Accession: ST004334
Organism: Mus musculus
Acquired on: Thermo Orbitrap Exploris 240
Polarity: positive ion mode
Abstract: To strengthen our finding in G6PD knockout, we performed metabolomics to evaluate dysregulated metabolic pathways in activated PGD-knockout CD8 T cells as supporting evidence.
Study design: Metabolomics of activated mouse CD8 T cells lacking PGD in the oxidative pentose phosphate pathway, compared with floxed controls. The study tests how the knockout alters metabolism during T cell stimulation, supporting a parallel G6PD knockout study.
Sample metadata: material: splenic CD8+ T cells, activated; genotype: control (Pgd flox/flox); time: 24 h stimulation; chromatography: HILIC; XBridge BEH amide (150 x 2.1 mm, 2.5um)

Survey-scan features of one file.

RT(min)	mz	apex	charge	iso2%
6.87	200.237	7.5e4	-	-
6.87	510.392	7.2e4	-	-
6.87	581.309	6.4e4	-	-
6.87	478.293	5.7e4	-	-
6.87	426.262	5.6e4	-	-
6.87	435.251	5.2e4	-	-
6.87	190.050	4.8e4	-	-
6.87	500.278	4.8e4	-	-
6.87	421.271	4.7e4	-	-
6.87	504.309	4.7e4	-	-
6.87	130.156	4.7e4	-	-
6.87	239.140	4.2e4	-	-
6.87	709.032	3.9e4	-	-
6.87	526.314	3.8e4	-	-
6.87	485.266	3.6e4	-	-
6.89	180.065	2.9e5	1	-
6.89	186.221	2.7e5	1	-
6.89	202.086	1.1e5	-	-
6.89	253.227	4.7e4	-	-
6.89	555.293	4.6e4	-	-
6.89	409.235	3.9e4	-	-
6.89	346.131	3.9e4	-	-
6.90	388.254	6.8e5	1	-
6.90	151.096	5.9e5	-	-
6.90	305.157	4.7e5	1	-
6.90	133.086	3.9e5	1	-
6.90	432.280	2.5e5	1	-
6.90	327.201	2.2e5	1	-
6.90	230.047	1.6e5	-	-
6.90	177.112	1.4e5	-	-
6.90	713.034	1.4e5	-	-
6.90	212.149	1.3e5	-	-
6.90	476.306	1.3e5	1	-
6.90	349.183	1.2e5	1	-
6.90	709.057	1.1e5	-	-
6.90	713.108	9.0e4	-	-
6.90	182.190	6.5e4	-	-
6.90	449.192	6.2e4	-	-
6.90	195.129	5.4e4	-	-
6.90	227.660	4.9e4	-	-
6.90	168.123	4.7e4	-	-
6.90	195.117	4.2e4	-	-
6.92	237.196	4.1e5	1	-
6.92	365.550	1.6e5	-	-
6.92	311.548	1.5e5	-	-
6.92	341.045	1.2e5	-	-
6.92	313.545	1.0e5	-	-
6.92	711.112	7.4e4	-	-
6.92	715.105	7.1e4	-	-
6.92	603.065	5.1e4	-	-
6.92	472.555	5.0e4	-	-
6.92	195.127	4.9e4	-	-
6.92	564.359	4.0e4	-	-
6.92	715.097	3.9e4	-	-
6.92	393.209	3.6e4	-	-
6.94	718.058	4.0e5	-	-
6.94	339.048	3.3e5	-	-
6.94	312.547	1.5e5	-	-
6.94	364.552	1.3e5	-	-
6.94	310.550	9.8e4	-	-
6.94	394.048	6.9e4	-	-
6.94	471.556	4.7e4	-	-
6.94	314.544	4.1e4	-	-
6.96	124.040	2.1e5	-	-
6.96	337.051	1.5e5	-	-
6.96	715.031	1.3e5	-	-
6.96	366.549	1.3e5	-	-
6.96	874.573	9.1e4	1	-
6.96	367.547	6.8e4	-	-
6.96	363.553	6.5e4	-	-
6.96	124.087	6.3e4	-	-
6.96	819.074	5.4e4	-	-
6.96	710.571	5.0e4	-	-
6.96	390.055	5.0e4	-	-
6.96	555.555	4.2e4	-	-
6.96	821.069	4.0e4	-	-
6.97	148.043	4.4e5	1	3
6.97	141.067	3.0e5	-	-
6.97	501.054	1.6e5	-	-
6.97	723.052	1.6e5	-	-
6.97	549.065	1.3e5	-	-
6.97	126.037	1.3e5	-	-
6.97	395.047	1.3e5	-	-
6.97	392.052	1.2e5	-	-
6.97	389.056	8.3e4	-	-
6.97	553.558	8.3e4	-	-
6.97	503.051	7.3e4	-	-
6.97	421.549	6.6e4	1	-
6.97	196.067	6.3e4	-	-
6.97	609.056	6.3e4	-	-
6.97	495.063	5.4e4	-	-
6.97	524.559	3.7e4	-	-
6.99	551.062	7.3e5	-	-
6.99	874.074	6.3e5	1	61
6.99	342.044	6.1e5	-	-
6.99	287.044	5.5e5	-	-
6.99	872.077	5.3e5	-	-
6.99	283.050	5.1e5	-	-
6.99	550.063	3.9e5	-	-
6.99	871.079	3.6e5	-	-
